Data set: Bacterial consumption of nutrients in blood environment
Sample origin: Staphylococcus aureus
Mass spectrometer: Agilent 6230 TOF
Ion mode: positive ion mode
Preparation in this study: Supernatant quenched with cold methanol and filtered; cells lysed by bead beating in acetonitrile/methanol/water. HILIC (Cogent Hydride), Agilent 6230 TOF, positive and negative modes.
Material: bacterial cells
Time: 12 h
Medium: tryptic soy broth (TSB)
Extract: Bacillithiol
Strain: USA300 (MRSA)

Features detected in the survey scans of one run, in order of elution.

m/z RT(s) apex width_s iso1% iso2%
389.148 276 5.4e3 15 - -
127.074 277 1.8e4 108 - -
182.018 277 1.1e4 101 - -
310.317 277 7.5e3 50 - -
320.249 277 5.8e3 12 - -
358.987 279 3.9e4 79 - -
182.122 279 2.2e4 125 - -
206.072 279 1.0e4 16 - -
472.115 279 8.1e3 78 - -
512.472 280 2.0e4 13 34 -
958.349 280 7.4e3 228 - -
138.991 281 1.1e4 112 - -
99.041 281 9.5e3 112 - -
260.247 281 5.9e3 13 - -
185.118 282 1.8e4 100 - -
416.052 282 1.3e4 84 - -
376.294 282 9.9e3 14 - -
417.047 283 4.2e4 82 - -
525.293 284 1.2e4 11 - -
419.045 284 7.4e3 76 - -
400.013 284 6.9e3 64 - -
377.210 284 6.8e3 27 - -
222.188 284 6.6e3 11 - -
147.074 285 3.5e4 99 - -
141.088 285 2.8e4 112 - -
144.984 285 2.3e4 96 - -
412.383 285 1.4e4 12 - -
356.357 285 1.0e4 15 - -
158.102 285 6.2e3 75 - -
394.244 286 1.0e4 48 - -
365.192 286 7.6e3 16 - -
169.087 287 2.2e4 113 - -
111.044 287 1.7e4 106 - -
508.224 287 1.5e4 12 - -
158.967 287 1.0e4 76 - -
263.193 287 7.4e3 10 - -
563.263 287 7.1e3 43 - -
685.438 287 6.4e3 124 - -
290.271 287 5.9e3 11 - -
472.297 288 3.7e4 14 - -
